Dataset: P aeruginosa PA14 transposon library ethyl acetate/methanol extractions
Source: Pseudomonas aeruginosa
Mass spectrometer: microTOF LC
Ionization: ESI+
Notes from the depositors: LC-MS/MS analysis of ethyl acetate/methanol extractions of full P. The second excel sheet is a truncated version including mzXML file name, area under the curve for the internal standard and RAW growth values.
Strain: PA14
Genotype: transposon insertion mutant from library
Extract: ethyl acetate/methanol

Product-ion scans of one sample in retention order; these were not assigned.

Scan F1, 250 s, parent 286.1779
>20%: m/z 159.0672 162.0543 172.0756 175.0607 184.0749 198.0906 286.1810
5-20%: m/z 146.0574 158.0603 160.0737 174.0546 183.0676 185.0824 186.0809 188.0730 199.0964 226.1257 240.1393

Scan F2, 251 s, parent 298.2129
>20%: m/z 159.0668 160.0710 172.0713 296.2020
5-20%: m/z 79.0500 126.0548 158.0638 171.0625 173.0843 175.0583 183.0623 184.0727 204.0631 212.1052 226.1272 228.1416 245.1046 283.0427

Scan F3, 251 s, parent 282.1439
>20%: m/z 130.0602 159.0642 168.1405 172.0783 175.0597 184.0733 198.0919 240.1404 242.1497
5-20%: m/z 160.0701 161.0752 170.0552 174.0600 186.0558 196.0871 199.0924 200.1124 210.0892

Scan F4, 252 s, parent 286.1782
>20%: m/z 159.0675 162.0524 172.0757 175.0631 184.0754 198.0910 286.1814
5-20%: m/z 158.0584 160.0734 174.0558 183.0695 185.0810 186.0815 188.0688 199.0928 212.1078 270.1855 284.2011

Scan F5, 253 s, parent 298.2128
>20%: m/z 159.0683 172.0740 298.2159
5-20%: m/z 130.0580 160.0696 167.0678 173.0762 175.0579 176.0673 184.0728 186.0976 198.0935 199.0949 203.0537 210.0859 211.0976 264.1935 296.2070

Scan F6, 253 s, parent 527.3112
>20%: m/z 270.1852
5-20%: m/z 184.0728 211.1365 271.1848 272.2021 273.1997 357.1945 381.2618
<5%: m/z 159.0672 185.0860 260.1619 274.1749 288.1920 306.3229 335.6764 371.7238 373.1015 384.2521

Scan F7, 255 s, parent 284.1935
>20%: m/z 159.0663 162.0551 172.0743 183.0663 184.0741 198.0892
5-20%: m/z 146.0576 160.0727 174.0513 175.0636 185.0827 186.0609 188.0702 199.0971 202.0839 212.1080 226.1235 240.1360

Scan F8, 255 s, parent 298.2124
>20%: m/z 159.0688 172.0750 298.2150
5-20%: m/z 158.0618 160.0727 173.0836 183.0625 184.0736 186.0845 188.0656 198.0914 200.1143 202.0844 212.1049 214.0982 216.0984 282.1964 296.1960

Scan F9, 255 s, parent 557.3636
>20%: m/z 270.1856 272.2024 286.1790 288.1945 289.1999
5-20%: m/z 159.0673 271.1861 273.2050 284.2025 300.1962
<5%: m/z 86.0915 186.1021 191.9825 287.1813 299.2137 314.2159 519.2262 522.3099

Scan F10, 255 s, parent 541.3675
>20%: m/z 270.1848 272.1993
5-20%: m/z 271.1873 273.2063
<5%: m/z 184.0729 284.1986

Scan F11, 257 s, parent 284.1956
>20%: m/z 158.0600 159.0670 172.0756 175.0618 183.0681 184.0744 185.0818 198.0918
5-20%: m/z 146.0558 160.0761 162.0544 186.0600 188.0697 199.0983 212.1101 226.1215 240.1438 268.1675

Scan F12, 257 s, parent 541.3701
>20%: m/z 270.1858 271.1926 272.1996
5-20%: m/z 273.2023 286.1785 288.1963
<5%: m/z 184.0781 258.1469 274.1994 284.1932 287.1000 329.1452 385.0956 451.9847

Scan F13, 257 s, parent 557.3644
>20%: m/z 270.1877 271.1875 272.2022 286.1783 288.1951
5-20%: m/z 273.2033 284.1961 287.1830 289.2020
<5%: m/z 159.0635 186.0846 220.1290 242.1597 258.1366 285.2196 298.2153 299.1364 335.9216

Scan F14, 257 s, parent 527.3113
>20%: m/z 270.1840 271.1884 272.1978
5-20%: m/z 185.0977 211.1336 273.2066 298.2220 339.2311 357.1906 374.1609 381.2596 382.2673 527.3179
<5%: m/z 160.0656 230.2483 274.1970 409.2738 481.2399

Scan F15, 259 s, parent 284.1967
>20%: m/z 158.0607 159.0678 160.0728 162.0556 172.0747 175.0626 183.0664 184.0748 186.0586 198.0906 284.1995
5-20%: m/z 146.0552 174.0561 185.0809 200.0711 212.1060 226.1217 240.1380

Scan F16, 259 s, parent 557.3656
>20%: m/z 270.1854 271.1895 272.1991 286.1801 288.1940
5-20%: m/z 273.1986 284.1978 287.1848 289.1971
<5%: m/z 172.0799 189.0353 217.1133 263.0139 288.1013 298.2227 305.1973 386.6801 425.3939

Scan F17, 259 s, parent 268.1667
>20%: m/z 159.0667 184.0759 185.0831
5-20%: m/z 168.0797 172.0760 186.0908 198.0924
<5%: m/z 160.0714 170.0619 173.0812 199.0993

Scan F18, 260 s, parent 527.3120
>20%: m/z 270.1829 272.2014 357.1917 527.3160
5-20%: m/z 135.0036 175.0708 211.1288 212.1269 230.2525 271.2070 273.2209 274.1700 285.1760 322.0604 358.1812 381.2601 382.2529 499.8177

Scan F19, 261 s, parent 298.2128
>20%: m/z 159.0666 172.0764 298.2162
5-20%: m/z 160.0728 173.0869 184.0734 186.0890 198.0891 296.1980
<5%: m/z 95.0484 145.0489 158.0594 175.0625 196.0757 199.1011 200.0983 213.1029 228.1353

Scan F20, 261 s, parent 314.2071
>20%: m/z 159.0675 172.0766 183.0668 184.0734 296.1985 314.2112
5-20%: m/z 130.0654 132.0428 158.0569 160.0692 175.0616 176.0722 185.0752 186.0555 187.0948 188.0689 196.0761 312.2047

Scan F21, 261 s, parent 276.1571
>20%: m/z 175.0627 274.1836
5-20%: m/z 146.0612 147.0639 159.0677 160.0720 176.0691 188.0697 273.2049
<5%: m/z 172.0766 174.0810 189.0743 202.0874

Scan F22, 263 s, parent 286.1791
>20%: m/z 159.0676 184.0762 198.0920 286.1825
5-20%: m/z 158.0600 160.0732 162.0548 172.0758 174.0550 175.0619 183.0679 185.0822 186.0827 188.0719 199.0952 212.1073 226.1250 240.1378

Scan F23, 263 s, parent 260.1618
>20%: m/z 175.0615 188.0706
5-20%: m/z 146.0588 147.0660 176.0729 186.0563 189.0795 258.1489
<5%: m/z 129.0569 159.0703 174.0532 187.0567 200.0659 202.0863

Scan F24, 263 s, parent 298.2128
>20%: m/z 159.0680 172.0758 296.1989
5-20%: m/z 146.0562 158.0569 160.0700 162.0517 173.0827 184.0750 185.0830 186.0820 198.0910 210.0888 211.0977 212.1100
<5%: m/z 214.1183 226.1226 282.1785

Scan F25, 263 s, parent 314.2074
>20%: m/z 158.0572 159.0659 160.0735 172.0758 173.0793 176.0692 183.0712 184.0770 185.0824 198.0928 202.0824 210.0877 212.1084 312.1884
5-20%: m/z 186.0900 196.0724 216.1023 227.0967

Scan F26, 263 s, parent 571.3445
>20%: m/z 286.1824 287.1840
5-20%: m/z 272.2020 284.1957 288.1960 298.2145
<5%: m/z 184.0643 186.0848 198.0890 270.2044 273.2105 299.2083 300.2029 408.9648 411.9091

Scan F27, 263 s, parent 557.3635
>20%: m/z 270.1856 271.1887 272.2032 286.1802 288.1974
5-20%: m/z 159.0736 273.2007 284.2017 287.1831 289.1952
<5%: m/z 172.0729 185.0836 199.0951 246.1139 275.1843 309.0400 379.0185 425.6833

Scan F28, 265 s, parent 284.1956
>20%: m/z 146.0575 159.0670 162.0539 172.0742 174.0535 175.0628 176.0675 184.0753 186.0562 198.0909 212.1064
5-20%: m/z 147.0677 158.0606 183.0654 185.0825 188.0676 200.0744 202.0883

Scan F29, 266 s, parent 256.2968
>20%: m/z 175.0677 186.0562 256.2989
5-20%: m/z 136.0723 142.0780 146.0592 147.0700 172.1064 187.0338 188.0660 198.0891 200.0610 201.0787 202.0832 214.0904 216.9350 223.1184 252.9607

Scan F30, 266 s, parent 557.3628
>20%: m/z 270.1837 272.2003 288.1954
5-20%: m/z 271.1875 284.1982 285.2129 286.1801 289.1990 298.2196
<5%: m/z 189.0704 287.2003 296.2029 298.0793 328.0710 511.3265
